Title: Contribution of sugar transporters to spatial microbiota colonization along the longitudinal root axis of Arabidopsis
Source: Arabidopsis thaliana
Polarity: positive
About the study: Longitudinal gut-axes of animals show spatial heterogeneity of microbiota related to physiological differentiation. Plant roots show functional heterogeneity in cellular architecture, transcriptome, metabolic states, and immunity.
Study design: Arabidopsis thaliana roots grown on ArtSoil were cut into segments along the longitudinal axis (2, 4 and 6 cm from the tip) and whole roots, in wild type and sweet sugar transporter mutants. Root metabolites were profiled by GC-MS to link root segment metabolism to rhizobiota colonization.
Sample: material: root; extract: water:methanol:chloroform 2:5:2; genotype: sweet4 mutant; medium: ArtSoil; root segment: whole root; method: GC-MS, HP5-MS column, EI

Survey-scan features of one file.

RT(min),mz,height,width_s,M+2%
9.10,431.1,5.2e3,2,10
9.10,326.9,2.3e3,1,20
9.11,116.0,4.2e3,2,-
9.11,240.0,2.6e3,1,20
9.14,70.1,7.7e3,2,-
9.14,99.1,7.1e3,2,-
9.14,155.1,4.7e3,2,-
9.14,98.0,2.1e3,2,-
9.14,113.1,8.9e3,2,-
9.14,84.1,6.7e3,2,-
9.14,83.1,3.7e3,2,-
9.14,169.2,3.1e3,2,-
9.14,112.1,3.1e3,2,-
9.14,203.1,2.4e3,2,-
9.14,185.0,2.2e3,2,-
9.15,254.0,5.5e3,1,10
9.16,180.1,3.5e3,2,-
9.19,129.0,2.1e3,3,-
9.22,221.0,2.2e3,2,-
9.22,183.0,2.5e3,2,-
9.23,207.1,4.1e3,2,-
9.24,85.1,6.7e3,2,-
9.24,71.1,8.9e3,3,-
9.27,129.0,2.3e3,2,-
9.27,227.1,9.6e3,1,-
9.27,100.0,3.8e3,3,-
9.27,179.0,2.7e3,1,-
9.27,202.0,2.6e3,1,-
9.27,186.0,2.1e3,1,-
9.28,217.0,2.1e3,2,-
9.29,189.0,1.2e4,2,-
9.29,292.1,1.1e4,1,18
9.29,205.0,4.6e3,1,-
9.29,102.0,3.9e3,2,-
9.29,190.0,3.1e3,2,-
9.29,307.0,2.2e3,1,15
9.29,103.0,8.4e3,2,-
9.29,119.0,2.5e3,2,-
9.29,117.0,8.5e3,2,-
9.29,116.0,6.0e3,2,-
9.29,101.0,5.8e3,2,-
9.31,222.0,2.8e3,1,-
9.33,184.0,1.6e4,2,8
9.33,285.1,5.9e3,2,15
9.33,86.0,2.6e3,2,-
9.33,174.1,3.9e3,2,-
9.35,99.0,5.2e3,2,-
9.35,256.1,4.4e3,1,-
9.35,113.0,2.9e3,2,-
9.36,241.1,9.1e3,2,11
9.36,255.1,5.1e3,1,-
9.38,143.0,4.3e3,2,-
9.42,103.0,5.5e3,2,-
9.45,221.0,1.1e4,2,16
9.46,281.0,5.8e3,2,-
9.46,355.1,5.6e3,2,25
9.46,267.0,5.4e3,2,-
9.46,443.1,4.0e3,2,-
9.46,213.0,2.4e3,1,-
9.46,444.1,2.2e3,2,-
9.46,217.1,4.0e3,2,-
9.51,132.0,1.0e4,2,-
9.51,207.1,4.4e3,2,-
9.51,81.1,7.8e3,2,-
9.51,171.1,2.7e3,2,-
9.51,159.0,2.4e3,2,-
9.51,100.0,2.2e3,4,-
9.51,187.1,2.1e3,2,-
9.52,95.1,1.6e4,2,-
9.52,110.1,1.5e4,2,-
9.52,70.1,1.4e4,2,-
9.52,96.1,1.4e4,2,-
9.52,82.1,1.2e4,2,-
9.52,67.0,8.0e3,2,-
9.52,157.1,7.7e3,2,-
9.52,86.1,5.0e3,2,-
9.52,68.1,3.0e3,2,-
9.52,141.0,2.4e3,2,-
9.52,143.0,2.4e3,2,-
9.52,153.1,2.3e3,2,-
9.53,155.1,2.2e3,2,-
9.54,240.1,2.4e3,1,-
9.55,182.0,2.4e3,1,-
9.55,256.1,8.8e3,2,9
9.55,255.0,3.0e3,2,-
9.60,91.0,4.2e3,2,-
9.60,151.0,3.5e3,2,-
9.60,193.0,1.7e4,2,9
9.60,119.0,1.5e4,2,7
9.60,72.1,2.0e4,2,-
9.60,191.1,1.7e4,1,-
9.60,163.1,1.6e4,1,11
9.60,146.1,1.3e4,2,-
9.60,86.0,9.4e3,1,-
9.60,70.0,8.7e3,2,-
9.60,89.0,8.4e3,1,-
9.60,135.0,7.5e3,2,-
9.60,88.0,7.1e3,1,-
9.60,175.0,6.6e3,1,-
9.60,202.1,5.9e3,2,-
9.60,87.0,5.9e3,2,-
9.60,129.1,4.9e3,2,-
9.60,143.0,4.5e3,2,-
9.60,128.0,4.5e3,1,-
9.60,142.0,4.3e3,2,-
9.60,160.0,4.3e3,1,-
9.60,98.0,3.2e3,2,-
9.60,291.1,3.0e3,1,-
9.60,260.0,2.9e3,1,-
9.60,176.0,2.7e3,1,-
9.60,161.0,2.3e3,1,-
9.61,217.1,2.0e4,2,-
9.61,174.0,2.0e4,1,-
9.61,172.0,1.4e4,1,-
9.61,144.0,9.8e3,1,-
9.61,158.0,9.1e3,1,-
9.61,118.0,8.5e3,2,-
9.61,85.1,6.6e3,3,-
9.61,71.1,6.4e3,3,-
9.61,262.1,5.2e3,1,12
9.61,84.0,5.1e3,2,-
9.61,173.1,5.1e3,2,-
9.61,159.0,4.9e3,1,-
9.61,61.0,4.7e3,2,-
9.61,113.0,4.5e3,2,-
9.61,162.0,3.8e3,2,-
9.61,231.1,3.7e3,2,-
9.61,145.0,3.6e3,2,-
9.61,232.1,2.3e3,1,-
9.65,230.1,2.4e3,2,-
9.65,215.1,2.3e3,1,-
9.68,129.0,2.8e3,2,-
9.72,202.0,3.0e3,1,-
9.72,243.1,2.3e3,1,-
9.72,100.0,2.7e3,2,-
9.75,111.0,2.6e3,2,-
9.75,157.0,2.2e3,2,-
9.76,247.0,4.0e3,1,15
9.76,101.0,3.3e3,2,-
9.76,116.0,3.1e3,2,-
9.80,136.0,2.7e3,2,-
9.80,95.0,2.5e3,2,-
9.80,93.0,2.2e3,2,-
9.81,240.0,4.7e3,1,11
9.82,221.0,4.2e3,2,23
9.82,101.0,2.1e3,2,-
9.82,143.0,7.6e3,2,-
9.82,245.1,2.7e3,1,15
9.82,235.0,2.4e3,1,-
9.82,306.1,1.4e4,1,15
9.82,234.1,7.1e3,2,-
9.82,233.1,6.9e3,1,-
9.82,116.0,4.1e3,2,-
9.82,203.1,3.5e3,2,-
9.83,145.1,1.2e4,1,-
9.83,111.1,5.1e3,2,-
9.83,219.1,2.3e3,2,-
9.89,171.0,2.7e3,4,-
9.90,61.0,3.0e3,2,-
9.90,149.0,1.9e4,2,7
9.90,102.1,1.6e4,2,-
9.90,204.1,1.6e4,1,-
9.90,114.1,1.4e4,2,-
9.90,191.1,1.2e4,2,10
9.90,103.0,1.2e4,2,-
9.90,115.0,9.1e3,2,-
9.90,186.1,7.4e3,2,-
9.90,174.0,6.6e3,2,-
9.90,172.0,6.6e3,2,-
9.90,159.0,6.4e3,2,-
9.90,205.0,5.9e3,1,-
9.90,158.1,5.3e3,2,-
9.90,216.1,5.1e3,2,-
9.90,188.1,4.7e3,2,-
9.90,276.1,4.1e3,1,-
9.90,248.1,4.0e3,1,-
9.90,163.0,3.9e3,2,-
9.90,135.0,3.6e3,2,-
9.90,190.0,3.2e3,2,-
9.90,156.1,3.0e3,2,-
9.90,232.0,2.9e3,2,-
9.90,176.0,2.9e3,2,-
9.90,223.0,2.4e3,2,12
9.90,175.0,2.4e3,2,-
9.90,189.0,2.4e3,2,-
9.90,177.0,2.3e3,2,-
9.90,187.0,2.1e3,2,-
9.90,161.0,2.1e3,1,-
9.90,230.1,1.2e4,1,-
9.90,146.1,6.8e3,2,-
9.90,160.1,6.7e3,2,-
9.90,231.0,4.9e3,2,-
9.90,144.0,3.4e3,2,-
9.91,217.2,6.4e3,2,-
9.91,168.1,2.8e3,2,-
9.91,198.2,2.1e4,2,6
9.91,84.1,2.0e4,2,-
9.91,113.1,1.8e4,2,-
9.91,98.1,1.7e4,2,-
9.91,112.1,1.6e4,1,-
9.91,83.1,1.4e4,2,-
9.91,126.1,1.3e4,2,-
9.91,141.2,1.2e4,2,-
9.91,97.1,1.1e4,2,-
9.91,155.1,8.5e3,2,-
9.91,140.1,7.9e3,2,-
9.91,154.1,5.5e3,2,-
9.91,169.1,4.9e3,2,-
9.91,82.1,4.9e3,2,-
9.91,67.0,4.2e3,2,-
9.91,111.1,4.1e3,2,-
9.91,173.0,3.2e3,2,-
9.91,68.1,2.8e3,2,-
9.91,228.1,6.8e3,1,-
9.91,96.0,3.4e3,2,-
9.92,89.0,4.1e3,2,-
9.92,157.0,3.7e3,2,-
9.94,142.1,4.7e3,2,-
9.95,116.0,3.3e3,2,-
9.95,132.0,4.9e3,2,-
9.95,174.1,1.1e4,1,-
9.99,181.1,3.0e3,2,-
9.99,153.0,2.7e3,1,-
9.99,238.0,2.4e3,1,-
9.99,337.1,3.9e3,2,-
9.99,156.1,3.1e3,2,-
9.99,283.1,7.2e3,2,9
9.99,207.0,3.2e3,2,-
9.99,186.0,2.3e3,2,-
9.99,281.0,1.8e4,2,-
9.99,267.0,9.4e3,2,23
9.99,261.1,8.4e3,2,13
9.99,158.0,5.4e3,2,-
9.99,443.2,5.1e3,1,-
9.99,191.0,4.3e3,2,20
9.99,129.0,3.3e3,2,-
9.99,204.0,2.7e3,2,-
9.99,233.0,2.5e3,2,14
9.99,205.0,2.5e3,2,-
10.00,355.0,1.0e4,2,24
10.00,444.1,2.5e3,1,-
10.00,97.0,4.3e3,3,-
10.00,239.1,5.0e3,1,-
10.00,254.0,3.9e3,2,-
10.01,146.1,3.9e3,4,-
10.04,145.1,1.3e4,2,-
10.04,72.1,1.0e4,2,-
10.04,128.1,5.9e3,2,-
10.04,111.0,5.1e3,2,-
10.04,95.0,2.3e3,2,-
10.04,303.1,2.2e3,2,-
10.04,114.1,7.9e3,2,-
10.05,100.0,2.8e3,3,-
10.05,243.0,2.3e3,2,-
10.06,181.0,2.4e3,2,-
10.06,174.0,2.2e3,2,-
10.06,139.0,2.7e3,2,-
10.06,337.0,2.2e3,1,-
10.07,102.0,2.6e3,2,-
10.07,220.1,1.2e4,2,-
10.07,154.1,3.5e3,2,-
10.07,221.0,3.3e3,2,-
10.08,143.1,5.2e3,2,-
10.08,141.1,4.3e3,2,-
10.08,159.0,3.9e3,2,-
10.08,83.1,2.6e3,2,-
10.08,129.0,8.0e3,2,-
10.08,104.0,5.2e3,2,-
10.08,61.0,3.2e3,2,-
10.09,217.0,3.0e3,2,-
10.13,97.0,2.3e3,4,-
10.13,169.1,2.1e3,2,-
10.14,143.1,3.4e3,2,-
10.14,113.1,2.5e3,3,-
10.14,141.1,2.4e3,2,-
10.14,103.0,6.6e3,2,-
10.14,129.1,2.6e3,2,-
10.15,219.1,3.4e3,2,-
10.15,99.1,2.7e3,3,-
10.16,85.1,6.5e3,3,-
10.17,114.1,5.1e3,2,-
10.21,373.1,1.5e4,2,21
10.21,299.0,2.3e3,2,-
10.21,185.1,2.1e3,2,-
10.22,129.0,3.0e3,2,-
10.22,61.0,2.2e3,2,-
10.22,117.0,1.9e4,2,11
10.22,116.1,1.7e4,2,-
10.22,144.0,3.7e3,2,-
10.22,220.1,3.3e3,2,-
10.22,159.0,3.3e3,2,-
10.22,132.0,2.8e3,3,-
10.22,245.0,1.1e4,1,9
10.22,234.1,5.5e3,2,12
10.22,146.1,4.0e3,1,-
10.22,100.0,4.0e3,3,-
10.22,202.0,3.8e3,1,-
10.22,262.1,3.4e3,1,11
10.22,70.0,3.2e3,2,-
10.23,128.0,2.2e3,2,-
10.24,102.0,5.4e3,2,-
10.24,125.0,2.3e3,2,-
10.25,218.1,7.1e3,2,-
10.25,162.0,3.6e3,2,12
10.27,217.0,2.1e3,3,-
10.27,228.0,3.5e3,2,-
10.28,189.1,2.8e3,2,-
10.29,248.1,1.5e4,1,12
10.29,174.1,1.4e4,2,-
10.29,290.1,5.0e3,1,15
10.29,175.1,3.3e3,2,-
10.29,86.0,3.0e3,2,-
10.33,257.1,2.8e3,2,-
10.33,129.0,2.5e3,2,-
10.33,185.1,2.3e3,2,-
10.36,350.1,2.2e3,1,-
10.37,142.0,2.2e3,2,-
10.39,129.0,3.1e3,2,-
10.39,218.1,1.1e4,2,11
10.40,201.0,2.8e3,1,-
10.40,205.1,2.8e3,2,-
10.44,257.1,6.1e3,1,-
10.45,142.0,3.8e3,2,-
10.46,85.1,5.7e3,2,-
10.46,84.1,2.5e3,3,-
10.46,258.1,4.2e3,2,13
10.51,229.1,7.6e3,2,14
10.51,117.0,6.4e3,3,-
10.51,129.0,3.2e3,2,-
10.52,132.0,2.9e3,2,-
10.54,218.1,4.5e3,2,-
10.54,142.0,3.6e3,2,-
10.55,183.1,2.1e3,2,-
10.55,71.1,9.7e3,3,-
10.55,99.1,3.9e3,3,-
10.55,113.1,3.1e3,3,-
10.56,85.1,8.8e3,3,-
10.56,70.0,3.1e3,7,-
10.57,283.1,5.3e3,2,-
10.57,352.2,2.3e3,2,-
10.58,224.0,8.7e3,2,-
10.58,337.1,3.2e3,2,14
10.58,82.0,2.3e3,2,-
10.58,83.0,2.2e3,3,-
10.58,129.1,6.8e3,2,-
10.58,157.0,4.6e3,2,-
10.58,111.0,2.6e3,2,-
10.59,211.0,2.9e3,2,20
10.60,252.0,8.1e3,2,16
10.60,98.0,2.8e3,2,-
10.60,209.0,3.0e3,2,-
10.60,128.1,4.0e3,2,-
10.61,141.1,2.8e3,2,-
10.61,115.0,2.2e3,5,-
10.61,100.0,2.1e3,4,-
10.62,207.0,3.0e3,4,-
10.63,146.1,2.7e3,2,-
10.64,350.1,8.9e3,2,18
10.66,142.0,2.9e3,2,-
10.66,144.0,2.1e3,2,-
10.72,255.1,8.7e3,2,17
10.72,71.1,1.4e4,1,-
10.72,72.1,1.2e4,2,-
10.73,299.0,2.2e3,2,-
10.77,89.0,2.3e3,2,-
10.77,103.0,9.1e3,2,-
10.77,173.1,7.1e3,2,-
10.77,191.1,4.7e3,2,-
10.77,262.1,2.9e3,2,8
10.78,172.1,6.0e3,2,-
10.78,144.0,2.1e3,2,-
10.78,133.0,5.6e3,3,-
10.79,179.0,8.6e3,2,13
10.79,211.0,1.4e4,1,11
10.79,136.0,2.7e3,2,-
10.79,253.0,4.7e3,2,-
10.79,227.0,2.1e3,2,-
10.80,243.0,2.4e3,2,-
10.82,142.1,5.2e3,2,-
10.83,206.0,4.4e3,1,-
10.83,283.1,2.6e3,2,-
10.83,337.1,2.1e3,1,20
10.83,100.0,3.3e3,2,-
10.87,105.0,2.2e3,2,-
10.87,103.0,8.2e3,2,-
10.87,262.1,7.2e3,2,-
10.88,173.0,6.9e3,2,-
10.88,172.0,4.9e3,2,-
10.88,89.0,2.7e3,2,-
10.89,417.0,3.3e3,2,14
10.89,505.1,3.0e3,2,16
10.89,328.9,3.0e3,2,18
10.89,326.9,1.3e4,2,-
10.89,415.0,1.1e4,2,-
10.89,341.0,7.9e3,2,25
10.89,503.1,7.3e3,2,-
10.89,327.9,4.9e3,2,-
10.89,504.1,4.1e3,2,-
10.89,401.0,2.1e3,1,-
10.90,399.0,5.4e3,2,-
